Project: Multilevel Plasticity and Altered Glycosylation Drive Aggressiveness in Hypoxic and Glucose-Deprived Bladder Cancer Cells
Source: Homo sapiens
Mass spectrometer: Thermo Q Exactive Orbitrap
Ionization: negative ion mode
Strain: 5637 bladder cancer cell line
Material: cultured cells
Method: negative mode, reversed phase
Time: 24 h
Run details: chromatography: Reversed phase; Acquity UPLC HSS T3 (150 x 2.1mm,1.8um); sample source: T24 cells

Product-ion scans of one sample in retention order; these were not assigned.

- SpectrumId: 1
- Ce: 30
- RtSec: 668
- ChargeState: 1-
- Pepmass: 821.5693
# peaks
61.9871: 100%
281.2512: 6%
659.9480: 2%

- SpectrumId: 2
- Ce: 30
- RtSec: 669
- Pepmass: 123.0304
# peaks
57.8951: 5%
64.0054: 7%
65.9972: 9%
74.0380: 5%
78.0257: 5%
79.9562: 22%
94.9798: 8%
96.0193: 100%

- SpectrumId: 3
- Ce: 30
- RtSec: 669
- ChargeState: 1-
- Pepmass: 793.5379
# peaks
61.9872: 100%
93.9083: 3%
153.9222: 3%
164.9775: 4%
180.0708: 3%
253.2187: 5%
255.2329: 4%
746.1474: 4%
787.6663: 5%

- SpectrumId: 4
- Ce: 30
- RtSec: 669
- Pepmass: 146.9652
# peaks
61.9871: 100%

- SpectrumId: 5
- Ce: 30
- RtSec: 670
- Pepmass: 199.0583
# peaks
57.9744: 3%
61.9871: 100%
118.0038: 8%
164.9890: 3%

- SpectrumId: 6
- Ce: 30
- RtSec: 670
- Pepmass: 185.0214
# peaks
66.0085: 2%
90.0087: 100%
158.0473: 3%
164.9949: 3%
185.0217: 18%

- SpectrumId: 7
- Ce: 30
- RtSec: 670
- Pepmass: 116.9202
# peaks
66.0086: 47%
90.0087: 14%
99.9248: 100%
100.9249: 8%

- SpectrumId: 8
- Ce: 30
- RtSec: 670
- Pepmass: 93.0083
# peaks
65.0133: 40%
65.9973: 100%
93.0084: 68%

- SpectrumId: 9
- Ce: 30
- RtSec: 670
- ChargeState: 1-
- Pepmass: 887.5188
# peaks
116.0708: 24%
130.0868: 25%
163.9220: 23%
164.9938: 39%
230.1412: 100%
432.0168: 45%
478.7959: 32%
506.3681: 32%
564.2696: 33%
623.6736: 27%

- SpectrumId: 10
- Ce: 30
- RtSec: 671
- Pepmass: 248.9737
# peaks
82.1180: 5%
85.1062: 4%
164.9895: 5%
174.2108: 5%
177.0011: 5%
248.9742: 100%

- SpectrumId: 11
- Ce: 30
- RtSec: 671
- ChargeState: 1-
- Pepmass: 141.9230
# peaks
99.9248: 100%
100.9249: 7%
109.9330: 16%
141.9235: 6%

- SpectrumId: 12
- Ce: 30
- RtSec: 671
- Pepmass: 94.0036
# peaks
65.9970: 6%
66.0084: 29%
67.0007: 5%
79.9559: 6%
94.0036: 100%

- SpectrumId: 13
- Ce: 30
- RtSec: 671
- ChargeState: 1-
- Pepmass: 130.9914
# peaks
61.9872: 100%
65.9972: 3%
115.9197: 4%
130.9917: 2%

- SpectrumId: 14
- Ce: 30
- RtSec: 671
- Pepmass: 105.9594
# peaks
65.0132: 5%
102.9457: 1%
105.9594: 100%

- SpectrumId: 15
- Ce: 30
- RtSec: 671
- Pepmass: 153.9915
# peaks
66.0085: 3%
85.0034: 25%
87.9994: 100%
96.9590: 4%
127.0253: 31%
136.9715: 2%
153.9916: 76%

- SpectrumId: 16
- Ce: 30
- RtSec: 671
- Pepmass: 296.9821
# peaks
61.9866: 4%
68.9946: 64%
103.8855: 4%
112.9848: 100%
139.9574: 4%
164.9469: 5%
164.9963: 8%
183.0125: 10%

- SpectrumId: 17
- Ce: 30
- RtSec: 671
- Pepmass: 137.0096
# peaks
65.9973: 43%
66.0085: 26%
77.9643: 21%
79.9561: 16%
99.9251: 100%
109.0034: 21%
109.9986: 16%
137.0094: 17%

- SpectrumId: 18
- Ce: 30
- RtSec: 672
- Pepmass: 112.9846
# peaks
68.9945: 100%
112.9847: 3%

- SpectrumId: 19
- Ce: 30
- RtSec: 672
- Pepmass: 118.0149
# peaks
66.0085: 100%
100.9252: 6%
118.0152: 69%

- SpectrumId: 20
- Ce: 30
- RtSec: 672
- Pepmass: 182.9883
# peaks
68.9946: 59%
112.9847: 100%

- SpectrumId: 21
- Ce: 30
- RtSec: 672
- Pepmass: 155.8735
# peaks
57.9745: 100%
77.0055: 15%
79.9563: 2%
80.9641: 18%
85.0033: 16%
93.0006: 4%
96.0168: 2%
102.0094: 2%
113.9253: 15%
155.8739: 74%

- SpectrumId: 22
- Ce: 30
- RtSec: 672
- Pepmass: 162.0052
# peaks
61.9871: 6%
66.0085: 25%
115.9198: 100%
116.9199: 8%
118.0150: 33%
118.9918: 5%

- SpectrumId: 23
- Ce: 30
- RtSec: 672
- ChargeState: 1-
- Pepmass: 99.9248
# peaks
98.9479: 3%
99.9249: 100%

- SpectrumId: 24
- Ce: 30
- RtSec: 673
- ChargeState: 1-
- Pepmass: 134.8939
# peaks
99.9249: 3%
134.8941: 100%

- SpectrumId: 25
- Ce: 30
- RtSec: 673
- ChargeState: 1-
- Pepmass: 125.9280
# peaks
57.8925: 1%
63.0371: 1%
92.0528: 1%
96.9589: 3%
123.9244: 1%
124.1525: 1%
125.9282: 100%

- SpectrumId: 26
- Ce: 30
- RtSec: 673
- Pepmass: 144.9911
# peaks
62.9876: 4%
65.9973: 3%
66.0085: 9%
79.9563: 9%
80.9946: 100%
94.0038: 11%
115.9199: 42%
116.9198: 3%
118.0152: 3%
144.9910: 9%

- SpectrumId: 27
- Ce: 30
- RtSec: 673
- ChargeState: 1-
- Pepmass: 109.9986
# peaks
65.9973: 5%
66.0084: 2%
80.9639: 2%
99.9246: 6%
103.8603: 1%
109.9986: 100%

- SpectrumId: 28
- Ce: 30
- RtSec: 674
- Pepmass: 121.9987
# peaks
61.9869: 96%
79.0289: 16%
79.9559: 21%
96.0193: 100%
101.9417: 13%
121.9987: 24%

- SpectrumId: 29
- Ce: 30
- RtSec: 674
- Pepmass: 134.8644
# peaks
99.9248: 83%
134.8657: 100%

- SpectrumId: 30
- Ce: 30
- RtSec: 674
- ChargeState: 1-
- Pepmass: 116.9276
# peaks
66.0086: 24%
90.0087: 3%
99.9248: 24%
100.9250: 2%
116.9277: 100%

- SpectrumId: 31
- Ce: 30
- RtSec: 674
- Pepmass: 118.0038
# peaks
66.0086: 100%
100.9250: 7%
118.0040: 17%

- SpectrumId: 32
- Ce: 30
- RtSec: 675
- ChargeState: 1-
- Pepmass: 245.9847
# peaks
61.9871: 100%

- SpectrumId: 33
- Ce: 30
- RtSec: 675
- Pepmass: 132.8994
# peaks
61.9871: 2%
65.9972: 3%
68.9946: 33%
77.0131: 3%
90.0087: 11%
97.9301: 2%
112.9847: 9%
115.0025: 3%
115.9200: 37%
132.8995: 100%

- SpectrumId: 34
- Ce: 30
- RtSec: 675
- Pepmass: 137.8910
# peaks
65.9973: 5%
77.9645: 16%
80.9641: 4%
95.9751: 4%
96.9591: 100%
109.0038: 2%
137.8911: 76%

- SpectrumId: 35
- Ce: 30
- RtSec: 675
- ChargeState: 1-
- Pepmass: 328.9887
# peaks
51.0117: 11%
86.8698: 13%
144.9913: 100%
152.1034: 14%
164.1743: 12%
164.9704: 14%
164.9883: 24%
259.2563: 12%

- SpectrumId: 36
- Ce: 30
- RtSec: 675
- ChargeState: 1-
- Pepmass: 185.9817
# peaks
50.0510: 4%
50.9738: 4%
66.0086: 11%
69.1026: 4%
70.0235: 4%
90.0087: 100%
91.0119: 10%
118.0152: 9%
158.0462: 5%
164.9903: 12%

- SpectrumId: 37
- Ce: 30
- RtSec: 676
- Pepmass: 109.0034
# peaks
65.0132: 43%
66.0082: 22%
72.0615: 20%
81.9923: 47%
99.9246: 31%
109.0035: 100%

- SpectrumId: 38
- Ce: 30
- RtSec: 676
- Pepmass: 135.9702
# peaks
65.0133: 18%
65.9973: 4%
66.0085: 21%
80.9641: 15%
87.9995: 8%
93.0195: 14%
99.9247: 12%
105.9592: 7%
109.0031: 3%
135.9703: 100%

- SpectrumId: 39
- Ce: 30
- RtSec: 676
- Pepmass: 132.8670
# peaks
65.9971: 9%
68.9946: 37%
77.0132: 5%
90.0086: 9%
97.9303: 4%
106.0035: 3%
106.0400: 3%
112.9847: 9%
115.9199: 38%
132.8671: 100%

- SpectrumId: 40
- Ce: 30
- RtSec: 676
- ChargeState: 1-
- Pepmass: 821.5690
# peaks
61.9871: 100%
164.9917: 2%
281.2505: 6%

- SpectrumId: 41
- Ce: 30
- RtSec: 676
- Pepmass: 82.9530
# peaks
66.9580: 6%
82.9531: 100%

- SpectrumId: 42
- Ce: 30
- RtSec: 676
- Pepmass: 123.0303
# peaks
64.0055: 8%
65.9974: 13%
77.8943: 6%
79.9561: 36%
94.9798: 12%
96.0193: 100%
111.9329: 7%

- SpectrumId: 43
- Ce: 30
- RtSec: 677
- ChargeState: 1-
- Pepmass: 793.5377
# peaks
61.9872: 100%
164.9600: 3%
164.9953: 5%
236.0113: 4%
255.2337: 4%
281.2514: 4%
462.5542: 4%
554.6821: 3%
659.9718: 7%
775.4515: 5%

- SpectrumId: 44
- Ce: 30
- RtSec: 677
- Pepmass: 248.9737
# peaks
52.9889: 3%
53.0167: 4%
164.9909: 10%
239.0534: 5%
248.9742: 100%

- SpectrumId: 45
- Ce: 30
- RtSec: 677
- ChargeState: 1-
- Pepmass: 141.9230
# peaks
99.9248: 100%
100.9250: 6%
109.9330: 16%
141.9233: 6%

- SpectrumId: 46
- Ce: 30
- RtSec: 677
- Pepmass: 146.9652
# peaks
57.9744: 2%
61.9871: 100%

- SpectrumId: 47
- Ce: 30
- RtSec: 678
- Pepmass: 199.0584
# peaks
57.9744: 4%
61.9871: 100%
118.0038: 7%
164.9855: 3%

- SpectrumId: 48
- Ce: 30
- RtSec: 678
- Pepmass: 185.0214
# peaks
66.0085: 3%
90.0087: 100%
118.0150: 2%
164.9864: 2%
185.0219: 19%

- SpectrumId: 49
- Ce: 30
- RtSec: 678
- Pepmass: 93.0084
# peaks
65.0133: 41%
65.9973: 100%
93.0084: 74%

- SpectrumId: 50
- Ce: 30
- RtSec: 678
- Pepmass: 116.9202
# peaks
66.0086: 86%
90.0088: 17%
99.9249: 100%
100.9249: 9%

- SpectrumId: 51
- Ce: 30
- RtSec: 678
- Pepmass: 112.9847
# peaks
68.9946: 100%
112.9850: 3%

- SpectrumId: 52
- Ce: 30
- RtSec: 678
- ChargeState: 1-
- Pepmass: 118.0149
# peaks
66.0086: 100%
118.0151: 69%

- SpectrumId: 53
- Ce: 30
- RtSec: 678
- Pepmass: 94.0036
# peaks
65.9972: 22%
66.0085: 31%
67.0005: 12%
79.9564: 20%
94.0038: 100%

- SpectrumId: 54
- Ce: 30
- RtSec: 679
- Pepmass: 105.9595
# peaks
65.0135: 7%
105.9596: 100%

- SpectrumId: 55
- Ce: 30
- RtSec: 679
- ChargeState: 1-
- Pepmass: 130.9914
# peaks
61.9871: 100%
65.9973: 3%

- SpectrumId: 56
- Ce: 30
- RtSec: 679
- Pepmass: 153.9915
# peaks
85.0034: 21%
87.9994: 100%
89.0025: 3%
96.9591: 4%
103.9942: 2%
127.0255: 28%
153.9918: 86%

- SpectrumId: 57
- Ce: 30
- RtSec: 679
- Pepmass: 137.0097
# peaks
65.0133: 20%
65.9974: 24%
66.0084: 51%
77.9642: 35%
85.0034: 16%
99.9247: 100%
109.0032: 25%
109.9989: 33%
137.0097: 62%

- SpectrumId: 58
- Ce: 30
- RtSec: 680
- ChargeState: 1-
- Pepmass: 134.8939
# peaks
65.0131: 1%
80.9640: 1%
99.9249: 4%
126.0908: 1%
134.8940: 100%

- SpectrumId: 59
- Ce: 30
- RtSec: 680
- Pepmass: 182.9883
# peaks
68.9945: 65%
112.9846: 100%

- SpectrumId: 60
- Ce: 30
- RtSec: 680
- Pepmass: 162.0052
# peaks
61.9872: 9%
66.0086: 38%
115.9199: 100%
116.9201: 9%
118.0152: 50%
118.9918: 8%

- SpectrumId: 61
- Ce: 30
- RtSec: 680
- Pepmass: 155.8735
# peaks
57.9745: 100%
77.0054: 16%
79.9562: 2%
80.9640: 31%
85.0033: 19%
93.0007: 3%
96.9591: 4%
113.9253: 13%
155.8738: 95%

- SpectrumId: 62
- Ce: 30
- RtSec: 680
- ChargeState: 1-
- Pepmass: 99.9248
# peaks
60.8893: 1%
77.9385: 1%
99.9248: 100%

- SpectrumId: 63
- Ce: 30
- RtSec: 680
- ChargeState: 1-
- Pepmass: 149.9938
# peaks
59.0073: 14%
65.0133: 90%
65.9973: 75%
83.0241: 23%
90.0086: 21%
106.0039: 43%
106.8556: 17%
108.0196: 100%
121.9809: 46%

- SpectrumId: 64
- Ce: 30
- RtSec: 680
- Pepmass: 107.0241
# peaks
65.0133: 100%
78.0758: 2%
107.0239: 33%

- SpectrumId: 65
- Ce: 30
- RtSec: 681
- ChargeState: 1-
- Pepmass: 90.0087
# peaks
72.9565: 1%
90.0087: 100%

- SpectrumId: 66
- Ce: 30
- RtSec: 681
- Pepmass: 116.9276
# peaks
66.0085: 34%
90.0087: 6%
99.9248: 28%
100.9247: 2%
116.9276: 100%

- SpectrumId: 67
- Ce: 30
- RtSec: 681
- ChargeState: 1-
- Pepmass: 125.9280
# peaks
66.9739: 1%
125.9281: 100%

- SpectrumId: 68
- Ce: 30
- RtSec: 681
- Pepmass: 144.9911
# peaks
62.9876: 9%
65.9974: 4%
66.0085: 11%
79.9563: 8%
80.9640: 4%
80.9946: 100%
94.0037: 9%
115.9199: 35%
118.0152: 3%
144.9915: 11%

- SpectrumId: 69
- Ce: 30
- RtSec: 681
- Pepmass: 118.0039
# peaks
66.0086: 100%
100.9251: 3%
118.0041: 18%

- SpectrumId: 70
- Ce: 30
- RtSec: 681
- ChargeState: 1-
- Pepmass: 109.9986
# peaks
65.9973: 4%
66.0085: 1%
68.9818: 1%
80.9640: 1%
99.9249: 7%
109.9987: 100%

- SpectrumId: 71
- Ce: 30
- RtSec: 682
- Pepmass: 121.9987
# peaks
61.9870: 64%
64.0054: 18%
79.9562: 27%
90.0091: 17%
96.0192: 100%
121.9987: 16%

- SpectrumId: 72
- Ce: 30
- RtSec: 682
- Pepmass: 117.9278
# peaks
66.0086: 100%
90.0089: 2%
100.9249: 4%
117.9279: 14%

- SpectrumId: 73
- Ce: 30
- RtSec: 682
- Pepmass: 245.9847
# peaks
61.9872: 100%

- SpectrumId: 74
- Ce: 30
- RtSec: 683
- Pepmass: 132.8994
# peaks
65.9971: 4%
68.9946: 23%
77.0131: 4%
90.0087: 13%
106.0037: 4%
106.0400: 3%
112.9850: 3%
115.9198: 27%
116.9204: 3%
132.8995: 100%

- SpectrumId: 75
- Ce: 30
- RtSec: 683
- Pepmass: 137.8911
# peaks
65.9973: 8%
66.0085: 3%
77.9646: 11%
80.9641: 6%
95.9752: 3%
96.9592: 100%
137.8910: 49%

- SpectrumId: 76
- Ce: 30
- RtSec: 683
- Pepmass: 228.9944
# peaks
61.9173: 21%
108.0674: 28%
112.9847: 100%
122.8896: 23%
164.9840: 32%
193.0400: 24%

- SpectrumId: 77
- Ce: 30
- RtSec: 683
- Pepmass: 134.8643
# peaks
99.9249: 71%
134.8654: 100%

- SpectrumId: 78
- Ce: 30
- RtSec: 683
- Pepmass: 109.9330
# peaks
65.9973: 31%
66.0085: 22%
80.9642: 15%
81.9919: 17%
99.9249: 100%

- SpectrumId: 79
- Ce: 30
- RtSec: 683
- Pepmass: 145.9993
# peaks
57.9744: 3%
61.9871: 100%
66.0085: 4%
94.0037: 4%

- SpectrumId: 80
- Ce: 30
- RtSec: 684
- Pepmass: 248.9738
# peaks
54.1023: 3%
54.4720: 3%
71.3357: 3%
92.6256: 3%
115.5876: 4%
116.8708: 4%
129.5312: 4%
164.9855: 10%
248.9739: 100%

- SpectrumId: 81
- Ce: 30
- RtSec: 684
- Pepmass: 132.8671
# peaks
65.9973: 13%
68.9946: 29%
77.0134: 10%
90.0087: 17%
97.9305: 3%
98.0065: 3%
106.0037: 5%
112.9847: 6%
115.9199: 48%
132.8672: 100%

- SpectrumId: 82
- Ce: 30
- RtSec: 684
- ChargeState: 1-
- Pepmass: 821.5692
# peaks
61.9871: 100%
164.9797: 2%
281.2500: 8%

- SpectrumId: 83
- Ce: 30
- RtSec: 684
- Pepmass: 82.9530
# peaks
66.9580: 6%
82.9531: 100%

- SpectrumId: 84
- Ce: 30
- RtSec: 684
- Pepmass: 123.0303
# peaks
64.0055: 19%
65.9974: 34%
79.9562: 44%
90.9001: 7%
94.9798: 18%
96.0193: 100%
118.0444: 8%

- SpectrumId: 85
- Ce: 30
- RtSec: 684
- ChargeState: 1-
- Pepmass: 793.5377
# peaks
59.9118: 2%
61.9872: 100%
64.9723: 2%
164.9807: 4%
164.9928: 3%
253.2177: 4%
281.2496: 6%
528.8377: 3%
633.9505: 3%
788.1073: 3%

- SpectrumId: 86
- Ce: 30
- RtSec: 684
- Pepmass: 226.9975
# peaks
61.9871: 13%
164.9896: 11%
226.9979: 100%

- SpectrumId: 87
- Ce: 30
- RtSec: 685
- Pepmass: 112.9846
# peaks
68.9946: 100%
112.9848: 3%

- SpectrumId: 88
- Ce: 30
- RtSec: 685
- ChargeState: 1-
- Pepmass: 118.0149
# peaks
66.0086: 100%
100.9249: 4%
118.0151: 76%

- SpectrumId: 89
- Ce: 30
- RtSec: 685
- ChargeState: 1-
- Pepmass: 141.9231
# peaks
99.9248: 100%
100.9248: 6%
109.9330: 16%
141.9232: 5%

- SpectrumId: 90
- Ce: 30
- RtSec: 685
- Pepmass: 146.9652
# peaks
61.9871: 100%

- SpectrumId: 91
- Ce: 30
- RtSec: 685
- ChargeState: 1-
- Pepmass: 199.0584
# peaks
57.9744: 8%
61.9871: 100%
118.0042: 11%
164.9872: 3%

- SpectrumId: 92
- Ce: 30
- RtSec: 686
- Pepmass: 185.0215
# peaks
66.0084: 6%
90.0088: 100%
118.0154: 2%
158.0109: 2%
185.0218: 20%

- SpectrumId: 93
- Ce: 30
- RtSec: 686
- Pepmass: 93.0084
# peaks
65.0132: 44%
65.9973: 100%
93.0084: 86%

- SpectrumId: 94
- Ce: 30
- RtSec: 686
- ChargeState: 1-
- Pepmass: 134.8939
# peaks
65.0133: 1%
80.9638: 1%
99.9247: 3%
134.8939: 100%

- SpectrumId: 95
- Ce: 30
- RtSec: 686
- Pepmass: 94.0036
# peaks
52.9129: 4%
64.0054: 5%
65.9971: 13%
66.0084: 24%
67.0005: 8%
79.9560: 8%
94.0035: 100%

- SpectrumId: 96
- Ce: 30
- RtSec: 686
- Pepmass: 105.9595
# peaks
65.0133: 7%
87.9259: 1%
105.9595: 100%

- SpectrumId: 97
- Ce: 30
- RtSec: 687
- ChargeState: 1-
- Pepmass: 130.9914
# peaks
61.9872: 100%
65.9973: 3%
115.9199: 3%
130.9917: 3%

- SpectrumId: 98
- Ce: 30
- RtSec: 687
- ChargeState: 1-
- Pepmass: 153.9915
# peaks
85.0032: 12%
87.9993: 100%
96.9591: 3%
127.0254: 15%
153.9916: 69%

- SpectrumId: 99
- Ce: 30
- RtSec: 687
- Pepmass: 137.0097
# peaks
65.9973: 37%
66.0084: 84%
77.9642: 72%
80.9641: 25%
95.9750: 18%
99.9248: 93%
109.0034: 100%
109.9986: 71%
137.0099: 81%

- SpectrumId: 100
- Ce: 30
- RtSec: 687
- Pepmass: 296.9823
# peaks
68.9946: 71%
112.9847: 100%
164.9794: 10%
165.0094: 5%
183.0129: 7%
199.7980: 5%
